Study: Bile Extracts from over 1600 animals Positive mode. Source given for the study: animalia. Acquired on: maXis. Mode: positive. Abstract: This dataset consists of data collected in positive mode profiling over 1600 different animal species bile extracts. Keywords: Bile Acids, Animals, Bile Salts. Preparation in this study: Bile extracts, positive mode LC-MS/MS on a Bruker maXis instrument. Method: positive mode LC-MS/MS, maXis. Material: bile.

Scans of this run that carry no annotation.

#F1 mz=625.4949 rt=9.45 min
intense, above 50% of base peak | 625.496 269.150 622.029
moderate, 10-50% | 560.495 450.219 623.027 360.253 316.264 451.218 421.236 623.477 623.442 207.036 438.224 572.297 229.139 346.239 452.221
faint, below 10% | 621.949 191.144 246.185 540.001 270.154 422.228 361.251 231.168 623.365 205.037 622.432 477.996 573.293 561.470 326.278 347.244 561.507 179.042

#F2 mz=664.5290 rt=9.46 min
intense, above 50% of base peak | 664.530 346.236
moderate, 10-50% | 552.401 347.237 553.410
faint, below 10% | 334.236 603.443 604.436 452.219 661.526 485.339 451.218 311.292 359.231 450.214 554.411 421.231 486.345 454.229 453.221 662.432 271.167 607.417 276.161 267.159 348.235 331.300 246.182 440.270 662.520 601.473 205.044

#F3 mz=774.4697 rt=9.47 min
intense, above 50% of base peak | 774.468 772.507 450.218
moderate, 10-50% | 421.230 452.217 451.222 377.203 510.276
faint, below 10% | 246.182 453.220 662.341 422.235 365.244 512.276 321.143 184.073 438.219 146.979 511.283 663.347 664.343 771.575 352.264 595.468 231.173 660.381 770.574 378.208 337.246 204.056 513.281 440.216 247.188 719.465 531.357 772.282

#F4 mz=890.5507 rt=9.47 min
intense, above 50% of base peak | 466.212
moderate, 10-50% | 468.211 467.217 890.549
faint, below 10% | 469.217 421.233 450.220 510.281 246.186 612.328

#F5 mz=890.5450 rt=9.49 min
intense, above 50% of base peak | 466.212
moderate, 10-50% | 468.212 467.216 890.550 421.229
faint, below 10% | 469.212 450.215 246.183 422.237 512.269 612.323 452.231 510.271

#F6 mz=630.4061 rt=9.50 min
intense, above 50% of base peak | 630.401 450.216
moderate, 10-50% | 269.149 452.212 246.179 451.219 422.225 518.282
faint, below 10% | 628.352 628.383 432.205 628.476 627.463 229.143 520.285 270.154 628.310 421.218 191.142 453.223 560.495 424.213 231.150 205.050 399.249 492.257 612.390 247.187 178.045 232.058 628.576 326.210 137.133 206.049 399.306 413.323

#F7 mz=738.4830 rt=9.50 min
intense, above 50% of base peak | 450.216
moderate, 10-50% | 452.217 451.218 735.573
faint, below 10% | 246.184 736.576 453.221 184.073 459.319 341.262 682.364 735.484 510.273 421.233 275.231 468.223

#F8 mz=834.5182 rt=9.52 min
intense, above 50% of base peak | 834.515
moderate, 10-50% | 184.070 510.270 450.219 512.271
faint, below 10% | 146.982 452.221 246.182 832.509 511.276 832.581 421.230 438.224 451.208 649.512 650.503 832.451 498.273 773.499 260.154 422.234 722.388 831.573 278.170 185.075 774.501 204.052 513.278 435.243 261.164 816.467 466.221 723.391 453.215 247.182 831.641

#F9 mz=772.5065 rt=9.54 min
intense, above 50% of base peak | 772.503 421.229
moderate, 10-50% | 450.216 184.072 510.273 377.203
faint, below 10% | 451.221 246.180 321.141 346.236 452.216 511.278 422.236 707.505 512.274 662.341 770.570 769.576 146.980 729.479 770.506 438.220 347.239 204.055 221.053 660.384 264.112 205.041 277.118 453.218 185.076 378.203 311.195 663.356 498.269 231.176

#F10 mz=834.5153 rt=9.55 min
intense, above 50% of base peak | 834.518 450.220 184.070 452.218
moderate, 10-50% | 451.215 510.274 379.262 260.161 832.505 511.280 246.183 453.219 832.557 649.518 421.225 438.213 278.174 512.276
faint, below 10% | 146.979 831.551 650.524 435.242 832.435 321.146 649.482 380.269 454.230 722.398 773.513 831.639 773.485 439.224 437.187 437.230 774.510 464.174

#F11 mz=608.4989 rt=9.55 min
intense, above 50% of base peak | 608.494
moderate, 10-50% | 421.225 331.288
faint, below 10% | 246.182 605.513 360.250 606.395 283.256 402.292 346.245 290.209 321.138 247.170 606.498 347.234 328.255 391.215 278.215 247.086 207.140 346.212 303.236 605.435 208.167 606.585 403.299 606.706 606.666 177.046 298.952 209.174 605.586 203.125 605.384 306.284 213.131

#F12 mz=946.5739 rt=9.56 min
intense, above 50% of base peak | 450.216
moderate, 10-50% | 452.215 451.220
faint, below 10% | 453.219 449.336

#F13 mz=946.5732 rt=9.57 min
intense, above 50% of base peak | 450.216
moderate, 10-50% | 452.216 451.220
faint, below 10% | 453.220 449.335

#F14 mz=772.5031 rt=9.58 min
intense, above 50% of base peak | 421.230 772.505
moderate, 10-50% | 377.204 450.218 184.071 510.277 321.141 656.502 422.232
faint, below 10% | 246.184 769.612 146.980 346.231 452.218 770.587 451.220 512.276 511.278 769.537 222.064 657.504 205.040 770.479 221.053 378.207 449.342 707.501 660.378 277.109 662.327 438.214 513.279 510.190 204.056 662.357 347.238

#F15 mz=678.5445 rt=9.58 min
intense, above 50% of base peak | 678.543 360.251
moderate, 10-50% | 450.217 566.419 361.258 452.214 341.265
faint, below 10% | 567.424 451.219 348.251 278.190 246.184 675.531 421.228 466.212 676.504 282.121 568.421 676.553 453.226 566.332 342.273 349.254 676.450 271.165 205.038 279.194 459.321 321.132 269.138 454.297 454.241 422.229 331.298 432.211 451.148

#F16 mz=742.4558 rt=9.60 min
intense, above 50% of base peak | 450.215
moderate, 10-50% | 452.216 451.220
faint, below 10% | 468.222 453.219 246.184 275.234 466.211 469.228 470.227 467.215

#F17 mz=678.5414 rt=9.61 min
intense, above 50% of base peak | 678.539 360.248
moderate, 10-50% | 450.216 341.263 566.416 452.216 246.184 451.225 361.250 421.233
faint, below 10% | 675.529 278.191 675.493 567.422 453.214 348.247 676.508 342.269 341.199 567.377 205.039 282.115 422.229 349.252 247.185 613.471 279.178 331.295 676.433 177.034 466.228 362.267 568.428 223.049 269.146 231.173

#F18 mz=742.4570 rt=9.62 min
intense, above 50% of base peak | 450.216
moderate, 10-50% | 452.216 451.220
faint, below 10% | 468.223 466.212 453.218 246.183 275.236 467.215 469.225 470.226

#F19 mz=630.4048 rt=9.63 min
intense, above 50% of base peak | 450.217 630.404
moderate, 10-50% | 452.216 451.220 246.182
faint, below 10% | 453.221 492.266 288.231 247.184 450.096 627.462

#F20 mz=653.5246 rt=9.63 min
intense, above 50% of base peak | 653.524 450.217
moderate, 10-50% | 650.483 264.265 451.221 651.483
faint, below 10% | 452.218 246.184 265.269 595.402 450.108 453.220 649.482 282.278 252.266 454.234 422.227 421.221 355.275 204.054 257.129 205.042 651.346 246.145 247.190 596.417 380.146 176.107

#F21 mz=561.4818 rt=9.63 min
intense, above 50% of base peak | 561.481 559.469
moderate, 10-50% | 346.299 371.249
faint, below 10% | 219.177 558.494 246.168 146.980 166.092 231.174 269.151 175.103 559.342 247.181 283.264 95.081 322.142 558.270 274.202 452.208 337.220 311.258 346.266 97.100 521.378 162.109 148.090 558.342 219.113 299.148 137.137 164.113 470.102 528.365

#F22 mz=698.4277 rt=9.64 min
intense, above 50% of base peak | 450.218 452.216
moderate, 10-50% | 492.263 451.221 453.219 698.428 493.264 421.229 494.262 246.182
faint, below 10% | 510.275 299.178 380.136 635.398 696.424 422.232 695.469 695.532 696.477 511.280 247.186 454.229 696.577 512.276 636.397 667.459 176.102 695.584 641.492 495.271 381.140 382.149 513.285 346.230 436.198 321.143

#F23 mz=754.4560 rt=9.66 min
intense, above 50% of base peak | 450.218 184.072
moderate, 10-50% | 287.235 452.216 451.223
faint, below 10% | 288.239 355.280 510.273 246.182 453.218 290.206 421.230 751.594 750.596 146.980 231.173 506.288 468.223 752.493

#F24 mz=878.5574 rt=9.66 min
intense, above 50% of base peak | 510.274
moderate, 10-50% | 511.278 512.274 466.211 468.210 876.551 365.244 421.229
faint, below 10% | 875.554 467.211 513.277 146.980 450.217 810.598 246.185 874.550 452.353 878.545 808.590 751.525 809.583 452.217 366.246 451.222 811.600 422.239 752.528 454.209 625.516 627.526

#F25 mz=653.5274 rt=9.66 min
intense, above 50% of base peak | 450.216 653.527
moderate, 10-50% | 452.217 451.220 650.486 264.266 246.185 651.484 453.218
faint, below 10% | 454.226 265.264 252.268 247.188 282.281 269.148 421.227 177.045 649.472 451.121 205.037 257.132

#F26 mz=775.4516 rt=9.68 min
intense, above 50% of base peak | 421.230
moderate, 10-50% | 377.203 422.232 184.073 321.138 772.505 146.980
faint, below 10% | 773.509 378.204 595.469 573.478 719.466 277.115 450.220 322.149 451.218 656.495 639.505 221.052 246.182 596.475 452.217 423.234

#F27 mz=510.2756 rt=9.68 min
intense, above 50% of base peak | 246.184 510.275
moderate, 10-50% | 205.043 247.186 177.046 175.101 163.028 179.039 508.583 176.105 450.219
faint, below 10% | 206.052 204.052 207.036 181.037 223.052 233.180 451.212 439.189 183.036 508.540 177.018 246.118 222.066 508.377 195.049 304.191 422.221 248.192 174.093 225.047 151.029 452.220 440.180 161.093 305.196

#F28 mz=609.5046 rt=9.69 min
intense, above 50% of base peak | 609.503
moderate, 10-50% | 290.212
faint, below 10% | 421.225 607.510 607.422 552.447 606.495 269.146 291.190 346.241 552.319 246.182 553.409 321.149 270.143 552.395 360.241 422.176 606.398 381.285 346.315 606.434 293.218 346.219 422.218 283.253 325.201 213.142 509.211 169.187 292.199 607.581 97.063 231.173 289.175 322.253

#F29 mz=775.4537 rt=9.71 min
intense, above 50% of base peak | 421.231
moderate, 10-50% | 377.203 450.218 422.232 184.074 321.142 146.980
faint, below 10% | 451.219 452.215 595.474 772.512 246.183 772.572 773.508 775.453 367.225 322.143 378.208 423.228 221.059 771.597 771.541 773.590 203.045 719.459 573.486 432.205 773.440 707.494

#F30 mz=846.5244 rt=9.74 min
intense, above 50% of base peak | 846.526 450.218 790.459 668.384
moderate, 10-50% | 678.336 844.565 791.465 670.388 656.385 792.463 669.389 438.216 679.338 452.217 680.336 451.221 353.245 843.653 409.308 191.141 464.352 556.260 844.652 734.392
faint, below 10% | 657.387 793.454 231.174 681.331 246.184 658.383 439.221 671.386 557.261 566.214 421.233 782.567
